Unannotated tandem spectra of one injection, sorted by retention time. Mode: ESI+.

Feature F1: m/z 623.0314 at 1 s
287.9496  46
289.9424  75
290.9253  49
291.9385  45
331.9546  135
333.9499  42
351.9581  79
353.9565  52
373.9643  44
393.9718  243
395.9651  40
413.9754  124
415.9726  151
455.9888  192
457.9862  72
475.9933  247
477.9899  409
478.9875  48
540.0061  999
541.0093  108
558.0162  345
623.0318  862

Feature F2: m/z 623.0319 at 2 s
245.9385  42
269.9390  42
289.9408  63
290.9283  53
291.9389  38
329.9554  43
331.9524  105
351.9580  82
353.9566  44
393.9696  235
395.9637  45
413.9753  147
415.9704  133
455.9861  202
457.9843  66
475.9924  222
477.9885  387
478.9923  59
540.0060  999
541.0065  134
558.0151  291
623.0319  943

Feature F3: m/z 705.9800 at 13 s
137.1784  58
158.9368  92
158.9641  202
216.9259  52
226.9028  64
226.9503  999
227.9276  90
232.8842  61
232.9033  89
234.8629  48
242.9099  73
362.9229  176
368.8626  59
420.8856  75
430.8989  50
452.7875  50
472.8951  50
622.0385  47
644.0292  63

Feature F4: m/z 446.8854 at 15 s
112.8944  268
114.8933  297
134.0192  227
135.9776  109
150.0011  121
156.0408  166
165.9687  145
169.9825  357
170.9943  110
180.0044  157
180.8988  345
185.9602  999
186.9594  132
191.9704  104
201.9340  517
203.0138  253
203.9316  181
214.0076  200
216.9344  120
218.9875  255
229.9687  162
234.9659  113

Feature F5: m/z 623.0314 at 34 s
125.9933  52
287.9443  45
289.9399  73
290.9305  45
291.9402  50
292.9246  59
331.9534  151
333.9484  61
351.9546  142
373.9527  50
393.9711  215
413.9775  136
415.9723  156
455.9873  235
457.9757  51
475.9903  206
477.9907  413
478.9841  49
540.0042  999
541.0101  140
558.0159  337
623.0328  896

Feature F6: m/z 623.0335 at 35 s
289.9432  51
290.9243  48
292.9256  59
309.9510  42
331.9512  115
333.9519  49
351.9543  92
353.9538  66
373.9570  46
393.9673  169
411.9829  46
413.9805  141
414.9610  43
415.9723  165
455.9899  210
475.9957  228
477.9887  362
478.9904  60
540.0084  999
541.0065  119
558.0188  296
623.0319  959

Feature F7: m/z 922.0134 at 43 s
226.0217  26
258.0844  24
297.1416  24
299.1257  26
350.0918  25
453.9087  34
457.0166  26
471.0270  28
505.1929  32
565.9626  25
790.0032  29
922.0135  999

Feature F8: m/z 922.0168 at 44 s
324.1571  23
343.1329  21
499.0919  23
565.9464  25
566.0018  22
671.0009  21
677.9891  27
790.1249  26
922.0137  999

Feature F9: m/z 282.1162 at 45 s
100.0438  43
110.0382  43
110.0711  89
111.0422  45
125.0721  39
126.0232  43
135.0110  45
136.0474  57
142.0656  44
150.0408  45
150.0767  999
151.0758  112
152.0558  287
153.0310  64
155.0401  59
163.1187  40
174.0821  40
196.1129  49
204.1060  42
211.1043  42
219.0990  42
221.0969  54

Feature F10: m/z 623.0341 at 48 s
245.9352  51
269.9361  54
287.9473  42
289.9410  91
331.9515  105
333.9523  48
351.9591  93
353.9532  44
373.9643  44
393.9725  226
413.9768  172
415.9673  131
455.9870  214
457.9810  69
475.9893  237
477.9908  434
478.9826  41
540.0063  999
541.0094  124
558.0174  375
559.0204  51
623.0328  855

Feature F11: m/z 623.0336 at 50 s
125.9919  43
204.9756  43
287.9451  65
289.9432  86
311.9464  41
329.9587  50
331.9517  127
351.9633  118
353.9529  71
373.9629  55
393.9686  249
413.9760  145
415.9733  169
455.9858  234
457.9799  83
475.9934  210
477.9888  447
478.9803  42
540.0064  999
541.0077  120
558.0172  367
623.0328  956

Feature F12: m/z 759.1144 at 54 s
121.0647  450
122.0690  34
138.0899  65
140.0634  31
140.0842  80
395.0589  22
477.9948  21
539.9624  29
540.0096  24
558.0060  28
621.8547  33
622.0303  999
623.0317  185
624.0367  21

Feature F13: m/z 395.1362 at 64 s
96.0676  65
97.0726  129
109.0717  82
110.0709  72
112.0889  58
120.0480  56
120.0813  140
124.0862  999
125.0883  97
135.0515  241
152.0834  96
153.0674  83
196.0642  62
213.1286  56
226.1341  458
242.1288  432
243.1270  175
260.0693  473
270.1227  309
277.0948  753
278.1005  59
395.1407  751

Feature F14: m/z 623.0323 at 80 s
287.9467  59
289.9453  93
290.9287  55
291.9372  56
311.9494  47
331.9557  152
333.9477  67
351.9599  106
353.9525  53
373.9672  52
393.9703  253
395.9633  47
413.9783  190
415.9727  159
455.9888  225
457.9794  83
475.9940  265
477.9893  441
540.0052  999
541.0104  109
558.0177  406
623.0319  906

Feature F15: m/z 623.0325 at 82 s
269.9366  46
287.9483  49
289.9428  81
291.9392  44
329.9563  48
331.9514  122
351.9593  81
353.9523  55
373.9636  57
393.9688  242
413.9770  148
415.9712  124
455.9839  195
457.9797  69
475.9902  228
477.9876  396
478.9766  43
540.0055  999
541.0099  125
558.0150  324
559.0184  43
623.0309  926

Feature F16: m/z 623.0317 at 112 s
269.9387  44
287.9438  48
289.9431  77
290.9265  43
329.9582  45
331.9499  145
333.9476  54
351.9633  95
353.9565  64
393.9709  279
395.9687  56
413.9771  153
415.9715  171
455.9859  229
457.9857  65
475.9923  263
477.9897  379
478.9849  57
540.0054  999
541.0093  124
558.0150  339
623.0315  987

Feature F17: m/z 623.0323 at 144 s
125.9929  50
287.9508  47
289.9425  81
329.9557  51
331.9520  123
333.9512  47
351.9587  106
352.9470  46
353.9550  56
393.9700  263
413.9744  170
415.9734  145
455.9874  188
457.9840  69
475.9924  225
477.9887  396
478.9853  62
540.0066  999
541.0085  131
558.0183  355
559.0192  47
623.0320  869

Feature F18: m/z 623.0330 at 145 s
269.9355  57
287.9453  65
289.9442  82
290.9279  49
291.9420  49
329.9560  45
331.9535  144
333.9481  46
349.9627  45
351.9577  94
353.9549  49
393.9708  262
413.9781  142
415.9704  179
455.9882  194
457.9840  64
475.9940  274
477.9896  440
540.0056  999
541.0104  114
558.0176  322
623.0319  891

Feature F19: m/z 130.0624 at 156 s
102.0446  53
103.0543  258
104.0534  30
130.0645  999

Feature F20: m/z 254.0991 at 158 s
122.0734  348
126.1017  392
135.0714  671
137.1007  357
138.0874  578
139.1007  411
140.0665  353
148.0711  475
150.0111  436
152.1001  353
160.0735  402
176.0151  397
176.0718  494
188.0638  622
190.0835  504
194.0587  362
205.9622  353
206.0778  573
208.1004  999
209.1153  891
210.1310  362
235.1044  602

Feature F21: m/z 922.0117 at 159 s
146.0673  15
279.0924  30
301.0695  145
302.0862  22
318.9158  12
451.1209  19
596.2045  12
615.0082  15
677.8882  13
677.9940  13
789.9792  25
920.4202  14
922.0139  999

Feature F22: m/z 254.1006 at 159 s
103.0435  205
109.0665  215
134.0594  205
136.0747  462
138.0503  252
140.0639  178
148.0803  178
160.0827  256
165.0963  198
166.0872  191
177.0787  308
191.1196  191
193.0740  291
194.0839  261
208.0922  652
208.1172  999
209.1072  569
214.0242  198
218.0791  249
223.1103  198
236.0833  208
249.0637  198

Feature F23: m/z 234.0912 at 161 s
100.0360  283
101.0243  349
101.0443  130
120.0784  100
163.0649  179
168.1105  122
171.0992  126
172.0744  101
175.0617  101
176.0709  110
181.0766  156
181.0907  173
182.0954  125
187.1078  130
188.0828  101
192.0862  131
215.0769  127
216.0688  121
230.0702  108
231.0556  999
232.0590  155
234.0951  120

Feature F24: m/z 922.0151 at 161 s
182.0807  15
279.0334  14
279.0963  16
285.0106  12
300.0087  12
301.0014  15
301.0660  161
302.0407  24
302.0756  15
303.0684  22
303.1061  13
309.1383  15
315.1676  17
326.1678  14
368.0210  13
383.0145  16
440.1685  13
467.1895  14
677.9497  25
789.9642  22
790.0153  18
922.0165  999

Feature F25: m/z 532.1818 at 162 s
141.0165  95
154.0799  44
158.0277  33
164.0386  44
186.0952  49
223.0937  34
226.0026  37
226.0235  54
251.1116  34
254.0991  999
255.1020  204
256.0702  38
256.0959  46
279.0906  62
300.9805  37
301.0745  750
301.1214  48
302.0697  69
303.0652  92
303.0976  47
514.1675  34
530.2422  36

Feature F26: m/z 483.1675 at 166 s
275.0803  118
299.0981  41
315.1048  51
328.1300  103
330.1234  117
332.1349  72
342.1582  57
347.1298  49
348.1334  999
349.1363  223
358.1562  141
360.1677  306
361.1732  57
376.1642  365
377.1723  64
382.0884  120
385.2088  72
451.1437  122
455.1418  592
456.1420  149
457.1381  49
483.1646  96

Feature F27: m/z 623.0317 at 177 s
269.9373  40
287.9482  49
289.9413  85
291.9348  43
329.9561  46
331.9520  135
351.9602  82
353.9544  71
393.9701  263
395.9690  52
413.9768  162
415.9705  141
416.9558  39
455.9840  183
457.9833  62
475.9938  236
477.9904  384
478.9927  51
540.0046  999
541.0084  136
558.0168  373
623.0333  986

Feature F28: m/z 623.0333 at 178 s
269.9372  51
287.9482  51
289.9437  73
290.9260  45
291.9415  53
329.9608  45
331.9532  134
351.9591  92
353.9531  54
373.9653  45
391.9771  48
393.9698  236
413.9742  153
415.9733  171
455.9881  223
457.9814  69
475.9928  210
477.9895  415
540.0057  999
541.0140  133
558.0174  351
623.0334  897

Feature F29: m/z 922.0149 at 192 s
129.1059  18
255.1153  28
348.1599  16
359.1210  20
361.1381  15
377.1638  16
380.1475  14
388.1450  17
391.2199  19
395.1601  14
437.1858  15
440.2155  15
441.1086  19
448.0921  15
485.1740  15
671.3358  17
677.9676  24
684.1836  19
770.5236  15
790.0178  38
791.0065  19
922.0140  999

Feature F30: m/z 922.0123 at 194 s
157.1360  12
208.0606  20
259.1594  16
305.0457  16
308.0981  13
327.1098  13
356.1139  13
358.1343  13
377.1828  21
393.1445  13
394.1443  14
397.0925  12
453.9454  21
464.4642  13
475.2167  14
507.2857  19
530.2205  13
554.2582  13
677.9603  14
789.9922  41
791.0037  13
922.0151  999

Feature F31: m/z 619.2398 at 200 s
175.1184  97
255.1124  837
256.1121  106
269.9386  55
283.1081  147
289.9409  71
301.1146  466
302.1173  93
331.9527  150
351.9510  67
353.9538  70
373.9619  53
393.9688  200
413.9737  146
415.9725  174
455.9897  218
457.9852  63
475.9940  251
477.9901  451
540.0053  999
541.0075  78
558.0175  347

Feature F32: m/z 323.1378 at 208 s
105.0334  921
106.0403  146
136.0736  118
138.0577  124
174.0973  83
180.0468  99
190.0678  99
202.0895  86
205.0761  90
217.0390  594
217.0970  118
228.1000  104
229.0801  96
235.0506  291
243.1062  87
257.0725  200
257.1161  107
258.0982  118
303.0751  152
305.1103  104
307.1237  112
321.0847  999

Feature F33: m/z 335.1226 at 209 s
137.0224  27
162.0544  41
176.0666  23
188.0705  40
189.0735  25
199.0735  91
201.1045  41
216.1035  23
217.0406  58
227.0668  37
229.0954  113
230.0541  25
255.0016  37
255.0648  999
255.1124  32
256.0669  127
257.0851  31
271.0990  55
273.1222  32
316.1075  81
333.1402  34
335.1273  31

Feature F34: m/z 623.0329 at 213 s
125.9901  47
269.9385  54
289.9422  78
290.9305  52
331.9521  111
351.9605  73
353.9524  59
373.9636  56
391.9766  45
393.9697  226
395.9716  52
413.9765  172
415.9711  138
455.9876  215
457.9819  69
475.9911  217
477.9894  344
478.9812  50
540.0067  964
541.0050  126
558.0164  307
623.0332  999

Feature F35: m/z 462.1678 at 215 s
105.0337  564
106.0356  52
126.0228  25
188.1058  999
189.1091  145
224.0623  22
337.1583  27

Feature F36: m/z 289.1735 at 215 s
109.0758  364
117.0653  100
124.0871  999
129.0977  104
130.0638  129
130.0856  139
131.0558  105
147.1175  225
166.0960  101
168.0759  137
170.0937  607
174.0892  95
180.0792  106
181.0909  138
186.0957  115
187.1252  88
211.1054  196
216.1003  170
227.1195  221
231.1043  119
247.1230  98
273.1200  261

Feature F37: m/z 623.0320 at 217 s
269.9380  50
289.9416  63
290.9261  43
291.9357  43
329.9574  44
331.9536  127
351.9593  84
353.9542  46
373.9605  50
393.9697  212
395.9662  41
413.9785  145
415.9737  140
455.9879  193
457.9801  58
475.9945  223
477.9876  401
478.9872  50
540.0048  999
541.0070  127
558.0181  327
623.0322  961

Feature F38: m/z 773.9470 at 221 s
319.2420  25
337.2507  151
338.2549  41
462.2649  999
463.2690  294
464.2668  92
480.2760  419
481.2793  124
482.2791  38
498.2863  284
499.2899  84
500.2873  25
516.2977  105
517.3004  35

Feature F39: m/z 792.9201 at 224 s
126.0217  20
227.1429  21
319.2396  30
337.2512  206
338.2542  54
462.2650  999
463.2693  284
464.2675  89
480.2758  280
481.2795  99
482.2755  23
498.2861  151
499.2919  47
500.2122  136
501.2166  36
516.2983  30
518.2271  53
554.2471  73

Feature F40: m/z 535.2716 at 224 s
126.0208  63
199.1497  36
208.0643  73
209.1322  24
213.1628  30
227.1445  68
227.1783  25
319.2395  91
320.2464  27
337.2509  290
338.2533  81
462.2654  999
463.2695  320
464.2661  88
480.2777  77
481.2489  38
498.2863  29
500.2137  233
501.2176  78
502.2154  24
518.2252  142
519.2257  50

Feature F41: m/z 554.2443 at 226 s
500.1588  6
500.2086  28
501.2074  9
518.1557  5
518.2253  45
519.2268  11
536.2353  135
537.2446  32
538.2205  14
552.2209  8
554.2446  999

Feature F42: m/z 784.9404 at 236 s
337.2523  171
338.2479  47
395.2548  32
413.2637  48
462.2660  999
463.2677  233
464.2252  27
464.2708  77
480.2770  499
481.2771  123
482.2820  34
484.2428  29
498.2877  222
499.2842  68
502.2471  51
516.2960  78
517.2877  47
520.2659  116
521.2690  38
538.2787  665
539.2825  196
540.2861  70

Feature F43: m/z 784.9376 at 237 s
255.1105  136
337.2534  252
338.2562  51
413.2631  81
462.2672  999
463.2708  356
464.2610  110
480.2744  632
481.2787  174
482.2806  56
498.2898  326
499.2892  92
500.2926  37
502.2581  84
516.2966  147
517.2903  45
520.2703  196
521.2685  68
538.1798  40
538.2814  856
539.2817  300
540.2750  65

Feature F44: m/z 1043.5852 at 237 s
319.2401  30
337.2512  123
338.2539  30
462.2656  999
463.2686  292
464.2678  84
480.1617  21
480.2757  651
481.2792  180
482.2769  56
498.2879  449
499.2925  137
500.2865  51
516.2963  210
517.3019  79
520.2678  63
538.2794  330
539.2857  98
540.2782  33
1031.5931  100
1032.5992  72
1033.5973  38

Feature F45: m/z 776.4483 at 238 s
319.2411  33
337.2506  172
338.2534  51
462.2654  999
463.2690  307
464.2673  91
480.2757  501
481.2783  151
482.2778  48
498.2861  261
499.2903  88
500.2877  28
516.2969  101
517.3005  32

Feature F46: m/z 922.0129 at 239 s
208.0609  13
222.0760  9
227.1447  18
295.1351  13
319.2419  9
337.2535  21
338.2523  9
403.1841  9
406.1724  9
408.2288  11
462.2679  109
463.2633  37
464.2690  17
480.2783  41
481.2725  19
482.2715  12
565.9490  10
566.9576  8
581.3561  10
677.9589  15
789.9998  32
922.0109  999

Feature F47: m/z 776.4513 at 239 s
319.2404  32
337.2509  180
338.2532  47
462.2655  999
463.2683  308
464.2675  95
480.2759  499
481.2794  164
482.2778  49
498.2858  263
499.2902  84
500.2881  26
516.2970  99
517.3013  32

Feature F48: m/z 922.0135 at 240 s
319.2202  11
337.2448  31
338.2386  11
361.1429  18
369.1757  13
375.1810  11
376.2093  14
403.1872  102
404.1774  39
407.1826  12
409.2546  13
462.2646  136
463.2772  46
464.2660  20
465.2685  17
480.2685  41
481.2795  19
498.2924  25
499.2924  14
677.9803  20
789.9788  26
922.0140  999

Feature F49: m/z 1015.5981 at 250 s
319.2412  26
337.2523  146
338.2557  51
462.2655  999
463.2696  288
464.2805  777
465.2843  247
466.2827  74
480.2763  449
481.2787  151
482.2908  151
483.2932  46
486.2651  29
498.2880  249
499.2911  69
500.2977  45
504.2718  35
516.2976  91
517.3004  25
522.2850  94
523.2830  32
965.5177  28

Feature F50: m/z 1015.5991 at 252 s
337.2518  138
338.2540  42
339.2672  29
462.2658  999
463.2693  319
464.2800  898
465.2822  257
466.2826  82
480.2764  466
481.2791  132
482.2890  155
483.2928  49
486.2646  37
498.2874  252
499.2917  62
500.2971  65
504.2707  34
516.2980  96
517.3019  26
522.2856  119
523.2861  52
965.5103  33

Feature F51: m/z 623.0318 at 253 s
125.9927  34
287.9434  46
289.9424  68
290.9273  48
329.9586  37
331.9510  118
351.9584  73
353.9568  37
373.9616  45
393.9717  215
413.9760  121
415.9709  115
455.9865  175
457.9860  61
475.9924  213
477.9903  377
478.9874  52
540.0049  913
541.0089  118
558.0168  339
559.0250  38
623.0319  999

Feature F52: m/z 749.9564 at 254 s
201.1644  21
339.2672  35
464.2805  999
465.2841  311
466.2827  99
467.2805  20
482.2921  126
483.2938  33
500.3014  22

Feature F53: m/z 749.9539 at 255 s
208.0637  23
339.2668  36
464.2808  999
465.2843  298
466.2822  88
482.2915  113
483.2967  35
500.3031  22

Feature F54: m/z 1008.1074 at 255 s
462.2676  174
463.2677  52
464.2812  999
465.2842  353
466.2803  159
467.2815  56
480.2752  192
481.2773  48
482.2925  466
483.2960  147
484.2982  65
498.2864  188
499.2893  44
500.3013  176
501.3058  44
504.2764  48
516.2972  114
517.2996  34
522.2841  326
523.2872  105
999.6086  109
1000.6073  59

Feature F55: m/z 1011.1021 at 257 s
462.2664  324
463.2710  68
464.2810  999
465.2856  328
466.2825  94
480.2757  279
481.2826  47
482.2924  440
483.2956  130
484.2956  57
498.2856  252
499.2967  51
500.3004  159
501.3071  49
504.2744  42
516.2999  133
517.2969  41
522.2833  458
523.2908  129
524.2908  44
999.5980  72
1000.6129  58

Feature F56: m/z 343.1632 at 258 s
105.0347  155
152.0693  53
182.0904  57
184.1106  62
199.1124  72
210.0932  98
211.0889  53
212.0964  77
213.1007  48
227.0790  170
227.1172  302
228.0852  52
228.1212  66
237.1057  46
238.0801  43
240.0921  138
241.1026  81
242.1065  65
255.1143  999
256.0872  47
256.1146  174
283.1078  58

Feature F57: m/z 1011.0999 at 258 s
462.2667  254
463.2721  62
464.2814  999
465.2856  284
466.2836  91
480.2782  219
481.2802  70
482.2914  448
483.2966  145
484.2931  40
498.2859  237
499.2916  61
500.3010  180
501.3091  56
504.2742  44
516.2975  150
517.3022  40
522.2855  446
523.2888  138
524.2865  48
999.6114  100
1000.6104  53

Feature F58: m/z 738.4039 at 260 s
178.0773  21
193.1007  139
239.1056  999
240.1090  164

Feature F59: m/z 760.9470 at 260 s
201.1629  29
337.2528  28
339.2621  28
462.2654  208
463.2684  55
464.2807  999
465.2828  328
466.2834  106
480.2767  86
481.2838  33
482.2925  166
483.2921  41
486.2629  167
487.2672  60
498.2878  45
500.3013  27
504.2770  175
505.2808  54
522.1943  35
522.2868  371
523.2904  101
524.2791  32

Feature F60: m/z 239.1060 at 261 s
165.0702  464
166.0757  296
167.0827  49
177.0713  32
178.0778  999
179.0806  168
180.0921  23
191.0839  37
192.0930  50
193.0983  412
194.1034  117
239.1036  40

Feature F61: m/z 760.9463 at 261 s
126.0231  20
148.0037  22
337.2518  31
339.2694  37
462.2640  188
463.2691  78
464.2807  999
465.2844  339
466.2834  122
480.2757  74
481.2841  22
482.2919  136
483.2882  48
486.2637  146
487.2695  38
498.2829  42
500.3066  38
504.2745  192
505.2776  50
522.2830  425
523.2855  144
524.2819  42

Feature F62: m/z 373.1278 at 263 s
105.0347  206
106.0395  45
107.0822  22
131.0530  21
194.0718  69
209.0952  999
210.0481  28
210.0972  122
227.1179  70
242.0777  22
245.1327  24
255.1069  29
273.1228  333
274.1204  66
285.2167  21
287.1511  33
291.1320  99
315.1413  28
315.1639  31
333.1758  78

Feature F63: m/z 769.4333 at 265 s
126.0192  23
149.1310  22
201.1625  34
208.0661  40
215.1782  30
337.2498  22
339.2664  53
462.2713  31
463.2597  24
464.2815  999
465.2849  311
466.2820  86
480.2758  25
482.2925  102
483.2924  40
486.2637  57
502.2330  72
504.2745  67
522.2835  158
523.2889  49
524.2757  21
538.2813  27

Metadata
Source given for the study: animalia
Acquired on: maXis
Preparation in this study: Bile extracts, positive mode LC-MS/MS on a Bruker maXis instrument.
Material: bile
Method: positive mode LC-MS/MS, maXis
Project: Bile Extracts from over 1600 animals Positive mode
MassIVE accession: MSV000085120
